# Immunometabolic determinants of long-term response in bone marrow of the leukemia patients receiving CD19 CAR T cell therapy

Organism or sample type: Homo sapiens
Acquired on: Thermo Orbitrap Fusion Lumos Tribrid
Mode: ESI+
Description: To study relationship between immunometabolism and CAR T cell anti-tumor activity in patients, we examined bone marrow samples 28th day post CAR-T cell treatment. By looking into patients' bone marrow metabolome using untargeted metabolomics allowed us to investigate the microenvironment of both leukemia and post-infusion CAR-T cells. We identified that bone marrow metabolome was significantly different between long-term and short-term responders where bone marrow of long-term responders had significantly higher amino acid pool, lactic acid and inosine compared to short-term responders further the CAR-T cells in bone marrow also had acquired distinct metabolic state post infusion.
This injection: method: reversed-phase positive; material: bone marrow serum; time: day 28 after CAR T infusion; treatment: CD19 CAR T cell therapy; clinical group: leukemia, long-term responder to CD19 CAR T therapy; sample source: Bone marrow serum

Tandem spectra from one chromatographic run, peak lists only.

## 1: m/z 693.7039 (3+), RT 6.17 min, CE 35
136.075 469
149.597 364
149.607 609
149.618 725
149.627 423
149.637 200
165.054 276
178.288 226
182.081 696
193.097 207
239.102 496
440.177 420
444.919 233
445.251 385
534.301 203
604.347 302
614.336 232
618.344 888
618.846 934
619.348 340
633.345 202
633.679 400
634.013 341
693.703 999
806.469 383
806.971 613
820.465 810
820.967 929
821.467 459
864.487 263
864.984 192
892.996 260
921.504 423
949.515 237
950.013 212
950.518 397

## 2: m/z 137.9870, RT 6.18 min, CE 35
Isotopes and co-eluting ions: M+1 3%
41.038 35
49.064 22
55.934 358
61.947 22
65.895 21
67.054 36
78.949 999
79.054 35
81.070 74
92.049 23
92.057 21
94.065 22
95.085 47
96.960 306
105.049 21
110.060 27
114.971 621
121.089 33
124.966 25
137.987 126

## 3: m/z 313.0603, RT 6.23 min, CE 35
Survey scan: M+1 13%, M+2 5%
61.925 76
118.125 75
124.051 86
125.004 125
125.053 76
126.012 999
127.010 98
127.015 412
127.020 178
128.008 73
144.022 110
145.020 107
157.034 88
166.030 324
167.034 221
183.033 149
184.036 227
209.012 96
210.015 264

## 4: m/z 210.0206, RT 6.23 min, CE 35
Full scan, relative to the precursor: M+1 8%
41.026 40
57.021 215
59.049 25
59.990 21
80.945 95
87.044 44
98.956 22
100.009 927
116.966 77
126.012 190
127.020 999
144.961 35
158.988 47
182.026 24

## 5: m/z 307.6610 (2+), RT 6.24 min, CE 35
70.029 60
70.065 803
72.081 490
74.023 41
86.096 244
87.055 228
88.039 678
116.034 37
123.066 46
126.012 120
127.086 87
133.061 415
139.061 58
141.102 47
155.081 180
156.101 53
173.056 83
173.092 37
178.286 105
183.112 64
190.082 55
197.128 39
201.123 999
202.127 61
206.514 48
229.118 519
242.865 42
259.083 37
270.109 176
275.114 45
277.093 113
281.988 51
283.166 57
287.135 151
328.187 171
386.203 46

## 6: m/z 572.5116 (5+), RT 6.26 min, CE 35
155.081 120
169.133 197
173.128 349
197.128 131
201.123 238
228.134 111
254.150 113
428.250 112
455.753 100
456.253 140
509.267 258
509.601 193
509.935 111
607.664 312
607.998 321
608.332 235
626.671 200
627.005 219
627.339 176
650.350 112
650.684 99
714.870 183
715.371 139
716.715 100
717.049 148
717.383 107
763.397 999
763.898 809
764.398 466
764.900 91
812.930 180
813.432 193
813.932 123
839.460 102
911.493 117
940.002 97

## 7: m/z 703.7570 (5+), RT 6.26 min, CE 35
121.028 156
126.055 250
138.055 175
144.065 177
167.034 135
173.128 286
186.076 283
201.123 277
204.086 503
274.092 999
292.103 321
607.664 141
607.998 170
715.385 183
715.638 199
715.886 200
763.397 503
763.898 382
764.399 244
766.407 167
813.432 133
910.991 284
911.493 334
911.993 225
912.494 131
939.501 219
940.003 258
940.504 205
953.513 296
953.848 691
954.181 573
954.515 358
954.846 263
1216.143 165
1216.645 240
1217.146 237

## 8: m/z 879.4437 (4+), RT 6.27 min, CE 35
121.028 136
126.055 217
138.055 150
167.034 129
173.128 283
186.076 224
197.044 129
201.123 223
204.086 326
274.092 887
292.103 252
763.396 182
766.657 244
910.991 186
911.492 163
940.002 164
953.513 439
953.847 546
954.180 723
954.514 270
1021.204 717
1021.540 788
1021.874 999
1022.208 457
1022.542 133
1075.068 134
1075.222 315
1075.560 397
1075.891 404
1076.225 240
1216.142 273
1216.644 418
1217.144 308
1429.762 186
1430.267 221
1430.767 216

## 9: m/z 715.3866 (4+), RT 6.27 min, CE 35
149.613 165
169.133 282
173.128 524
197.128 190
201.123 415
228.134 179
428.250 155
519.782 156
607.664 360
607.998 405
608.332 214
626.671 150
627.004 152
715.381 302
763.397 999
763.898 786
764.399 488
764.898 172
811.100 198
811.432 301
811.767 253
812.100 170
812.931 270
813.432 234
886.808 212
887.142 265
887.478 207
910.991 764
911.493 864
911.992 501
912.495 247
939.502 431
940.003 495
940.504 304
975.020 169
975.523 212

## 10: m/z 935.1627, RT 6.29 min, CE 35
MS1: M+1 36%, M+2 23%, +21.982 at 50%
241.075 32
269.070 999
284.081 51
370.118 86
388.128 257

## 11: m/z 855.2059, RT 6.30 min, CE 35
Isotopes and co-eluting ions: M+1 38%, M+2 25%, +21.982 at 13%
241.075 34
267.054 21
269.070 999
284.081 53
370.117 83
388.128 128

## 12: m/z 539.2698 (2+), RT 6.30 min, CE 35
86.096 111
120.081 999
121.084 55
127.050 37
129.102 30
158.092 45
173.056 38
175.119 106
233.165 64
243.145 36
244.092 24
261.159 43
274.118 43
313.977 24
320.124 254
354.177 23
387.202 44
388.230 45
405.213 60
428.225 26
433.208 92
445.251 310
446.253 47
453.245 88
453.746 34
476.249 29
504.245 83
530.264 37
539.268 91
574.293 366
575.296 75
633.286 47
645.330 580
646.333 140
758.414 106
759.416 37

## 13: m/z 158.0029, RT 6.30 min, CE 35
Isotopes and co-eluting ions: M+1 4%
41.038 26
43.018 27
55.934 27
56.965 27
60.986 238
63.002 58
67.054 25
70.065 21
74.937 26
75.935 69
78.997 999
80.945 23
93.946 24
95.085 63
97.007 919
106.992 514
116.966 25
125.002 233

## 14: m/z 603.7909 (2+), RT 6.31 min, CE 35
86.096 64
88.039 78
102.055 48
120.081 621
158.092 65
169.061 115
175.119 152
233.165 58
235.108 79
243.145 51
284.088 221
302.098 153
370.161 49
388.230 53
403.161 165
421.172 77
428.225 46
431.156 157
445.252 442
446.255 63
449.167 51
516.245 57
534.256 49
544.240 137
562.251 97
574.294 435
575.297 88
594.786 49
603.791 614
615.277 87
633.288 48
645.331 999
646.334 232
758.415 300
759.418 95
905.483 58

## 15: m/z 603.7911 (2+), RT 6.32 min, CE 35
86.096 106
88.039 107
120.080 974
121.084 179
158.092 95
169.060 161
175.119 215
233.165 86
243.145 85
284.087 305
285.091 91
302.098 200
303.101 80
403.161 201
404.164 97
421.171 79
431.156 155
432.158 121
445.251 520
446.254 334
544.239 110
545.242 132
562.250 97
563.253 104
574.293 380
575.296 388
576.298 85
605.294 168
616.280 85
645.330 864
646.333 999
647.336 219
758.414 222
759.417 338
760.418 94
906.486 79

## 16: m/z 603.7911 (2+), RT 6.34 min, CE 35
106.929 79
109.195 85
112.431 85
116.255 87
118.363 79
120.080 605
121.084 198
127.057 86
129.102 97
143.001 95
175.119 173
178.289 999
238.181 109
260.553 110
284.087 165
302.098 138
303.390 112
379.467 140
388.255 153
398.801 117
403.162 120
432.155 197
445.251 258
446.255 139
475.516 166
490.458 129
574.293 232
575.296 240
605.294 356
642.687 141
645.329 411
646.333 586
647.336 454
655.026 145
759.413 166
760.419 177

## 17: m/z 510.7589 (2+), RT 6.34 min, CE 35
86.096 335
120.081 210
129.102 41
130.065 36
157.133 56
158.092 56
175.087 86
175.119 128
185.128 51
190.086 30
201.087 26
217.097 42
235.108 999
236.111 91
243.146 45
257.161 29
263.103 526
264.106 56
354.177 27
376.187 230
377.190 41
379.711 101
380.213 38
388.230 49
428.225 30
445.252 359
446.255 55
447.224 82
510.759 60
574.294 349
575.297 76
576.266 32
645.331 519
646.334 134
758.414 172
759.417 56

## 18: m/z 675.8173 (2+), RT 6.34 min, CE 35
102.055 90
117.066 55
120.080 137
145.060 88
158.092 30
169.060 28
175.119 91
187.071 83
233.165 33
243.145 30
274.103 58
284.087 32
331.125 33
388.229 28
428.140 59
445.251 191
446.151 67
446.253 37
574.294 170
575.209 34
575.296 31
593.220 45
645.330 428
646.334 105
666.812 71
667.313 47
675.817 999
688.292 30
706.303 65
758.414 247
759.417 82
905.482 135
906.485 61
1020.509 32
1077.530 74
1078.534 33

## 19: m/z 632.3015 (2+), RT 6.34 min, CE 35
102.054 40
120.080 254
129.102 36
141.065 124
158.092 47
159.076 161
175.118 110
178.289 61
187.071 169
233.164 39
243.145 40
244.092 56
261.122 42
320.123 43
341.108 36
359.119 87
388.229 36
445.251 247
446.254 39
506.187 78
539.268 40
574.293 249
575.296 54
601.261 47
619.272 73
623.296 77
623.797 72
632.301 999
645.330 611
646.333 147
690.308 36
758.414 264
759.416 90
905.482 105
906.485 57
1077.527 36

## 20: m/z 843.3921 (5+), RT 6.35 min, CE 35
136.076 97
157.133 314
178.282 98
178.292 187
185.128 143
386.215 102
473.246 197
602.290 115
703.335 188
836.986 132
839.790 133
839.990 477
840.189 999
840.390 667
840.588 354
874.401 85
921.427 230
921.678 284
921.929 133
954.189 186
954.438 414
954.686 215
954.939 96
982.946 102
983.195 171
983.697 95
1007.959 200
1008.206 361
1008.456 790
1008.707 619
1008.957 300
1009.458 105
1027.818 119
1046.490 92
1046.820 97
1171.538 91

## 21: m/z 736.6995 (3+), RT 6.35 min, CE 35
129.102 141
136.075 349
142.122 55
147.112 66
149.601 93
149.611 149
149.621 122
149.631 68
187.144 98
197.128 45
212.102 80
213.086 78
215.138 120
233.091 53
237.123 84
260.196 53
278.113 79
343.144 43
360.191 63
492.244 75
573.287 54
618.344 48
665.324 44
665.991 66
736.699 999
858.925 277
859.427 247
859.928 142
915.949 81
916.448 69
916.948 45
997.480 116
997.979 111
998.481 90
1073.564 139
1074.571 83

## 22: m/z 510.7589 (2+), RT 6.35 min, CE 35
86.096 352
87.099 60
120.080 270
121.084 52
129.102 42
157.133 54
158.092 72
175.086 103
175.119 151
178.282 91
178.292 195
235.108 999
236.111 301
237.114 44
243.145 68
263.102 449
264.105 195
376.187 178
377.190 145
379.712 54
380.213 105
388.230 55
389.235 41
445.252 228
446.255 226
447.224 46
447.256 54
574.295 208
575.298 298
576.301 46
645.332 263
646.335 440
647.338 147
758.414 50
759.418 119
760.421 56

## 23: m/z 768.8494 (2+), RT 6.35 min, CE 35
120.080 60
141.065 38
145.061 23
158.092 24
159.076 33
175.119 56
187.071 87
242.077 22
256.093 22
274.103 36
284.087 19
313.114 29
388.230 22
428.141 19
445.252 150
446.152 20
460.167 39
574.294 101
632.215 23
645.331 224
646.333 37
675.817 60
676.319 25
758.415 142
759.418 33
759.844 91
760.346 39
761.273 21
768.849 999
779.284 25
892.367 35
905.482 131
906.485 31
1020.509 38
1077.531 141
1078.532 44

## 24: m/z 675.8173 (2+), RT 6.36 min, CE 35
102.055 329
120.080 343
145.060 271
149.562 155
149.579 178
149.588 253
149.597 543
149.608 891
149.617 999
149.628 572
149.637 350
149.646 186
175.119 158
178.284 165
178.291 263
187.071 289
344.764 156
352.239 153
445.251 387
446.255 311
461.393 168
574.293 354
575.290 275
645.329 776
646.332 695
656.318 191
667.312 241
677.319 570
677.383 235
707.302 185
758.414 232
759.417 621
760.416 214
906.487 372
1078.532 203
1256.235 171

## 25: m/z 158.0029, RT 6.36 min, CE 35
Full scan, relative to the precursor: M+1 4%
60.986 101
67.054 33
75.935 57
78.997 456
80.945 28
95.085 44
97.007 999
106.992 273
116.966 32
120.023 58
125.002 237

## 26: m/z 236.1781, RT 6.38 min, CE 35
58.065 52
86.096 999
87.099 541

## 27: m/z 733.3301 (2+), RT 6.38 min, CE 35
102.055 50
120.081 160
130.050 58
158.092 49
175.071 83
175.119 132
185.056 197
187.071 167
203.066 57
242.077 180
284.088 46
341.109 51
388.230 48
389.130 94
445.252 339
446.254 52
561.178 68
574.294 266
575.297 52
632.301 101
632.803 66
645.331 590
646.334 127
708.246 79
724.326 130
724.827 84
733.331 999
758.414 329
759.417 99
821.330 101
892.366 55
905.482 245
906.485 101
1020.509 77
1077.530 221
1078.532 95

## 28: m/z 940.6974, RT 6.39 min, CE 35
80.953 735
98.026 885
206.852 999
294.144 852
295.328 815
372.721 867
776.563 902

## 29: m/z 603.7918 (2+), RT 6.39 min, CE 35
102.055 77
120.080 593
129.102 98
157.133 112
169.060 116
175.119 147
178.288 178
233.163 73
235.107 92
237.060 66
256.093 73
260.501 73
261.160 84
265.114 76
284.087 136
284.173 65
294.629 71
302.099 120
314.550 70
322.870 71
378.848 72
403.160 228
431.155 253
445.251 382
544.237 101
550.501 79
574.293 391
593.407 85
603.790 655
645.330 999
646.333 273
698.330 77
758.414 300
759.416 111
856.699 87
888.070 78

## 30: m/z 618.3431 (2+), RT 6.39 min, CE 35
101.071 43
129.102 190
130.086 44
147.112 41
149.597 31
149.607 63
149.618 66
149.627 51
159.091 115
178.287 19
195.112 21
197.128 41
225.123 23
227.103 37
239.150 28
240.134 74
257.161 20
288.170 25
316.165 19
324.155 40
333.191 105
353.181 58
481.276 19
482.240 23
510.236 25
528.245 36
552.350 20
559.287 55
562.334 49
580.345 143
581.347 30
618.342 999
638.330 23
656.340 268
657.343 73
903.491 19

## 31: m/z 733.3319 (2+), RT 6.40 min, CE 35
120.081 447
175.071 224
175.119 360
185.056 529
187.071 459
203.066 151
242.077 445
284.088 136
389.131 234
445.252 728
446.255 378
561.179 142
574.294 509
575.297 393
632.803 319
633.304 150
645.331 999
646.334 881
647.337 194
709.250 137
724.828 399
725.329 190
734.835 484
758.415 500
759.418 613
760.420 168
821.331 175
822.334 212
893.370 137
905.483 260
906.486 550
907.489 164
1021.513 155
1077.530 178
1078.533 524
1079.537 176

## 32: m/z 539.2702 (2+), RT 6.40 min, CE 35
86.096 183
120.080 999
121.083 47
127.049 67
129.102 61
157.133 56
158.092 80
173.055 144
175.118 169
178.290 136
217.096 58
233.164 69
235.107 188
241.118 100
243.144 53
257.161 67
274.118 57
292.129 306
314.182 47
320.123 199
379.710 47
387.202 65
405.213 203
420.116 65
433.207 110
445.251 432
446.254 54
476.250 63
504.245 92
539.269 792
574.294 441
575.298 76
645.331 781
646.333 164
758.415 332
759.418 88

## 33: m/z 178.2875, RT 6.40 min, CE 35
40.983 314
43.018 689
44.023 339
55.934 999
56.965 479
63.942 534
73.028 471
91.054 889
102.855 367
174.840 404

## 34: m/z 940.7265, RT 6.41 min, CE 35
85.994 696
187.821 776
290.820 746
384.796 999
577.508 854
714.499 803
757.287 850

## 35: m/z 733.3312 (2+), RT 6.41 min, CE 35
120.080 369
130.049 170
145.061 123
159.076 149
175.071 212
175.119 263
178.288 206
185.055 339
187.071 357
233.164 127
242.077 363
244.093 117
389.129 259
445.251 405
446.255 325
447.258 127
574.292 249
575.297 222
576.300 120
632.803 125
633.304 353
645.330 478
646.333 730
647.336 446
725.329 468
725.830 154
734.835 999
735.335 261
758.415 163
759.417 438
760.421 269
906.484 266
907.488 277
1022.510 148
1078.537 187
1079.536 384

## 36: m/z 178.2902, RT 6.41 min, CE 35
45.033 437
52.966 368
55.909 375
55.934 982
59.070 419
63.942 911
72.937 560
73.028 564
80.945 586
84.959 454
91.054 999
105.918 450
150.092 449

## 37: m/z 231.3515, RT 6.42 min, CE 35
49.996 734
83.015 691
98.955 989
114.971 999

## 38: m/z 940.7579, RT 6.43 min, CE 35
120.872 755
208.175 821
268.281 779
362.182 999
498.083 778
513.727 994
556.213 955
864.591 849

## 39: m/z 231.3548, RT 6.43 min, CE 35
50.935 729
56.965 900
69.070 832
80.945 999
81.075 978
93.930 829
94.038 831
117.024 828

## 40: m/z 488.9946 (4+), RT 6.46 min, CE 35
129.102 127
136.075 999
137.079 92
158.092 104
175.119 106
178.282 87
178.292 182
223.108 71
230.629 71
232.140 574
312.160 98
347.167 902
348.170 150
445.252 82
460.251 558
461.254 133
478.246 126
478.748 67
548.786 81
613.305 65
622.311 110
622.812 83
623.315 152
647.818 105
656.823 323
657.324 234
657.824 114
665.828 333
666.330 261
666.830 96
710.346 86
738.354 204
738.855 160
747.360 180
747.862 142
748.362 63
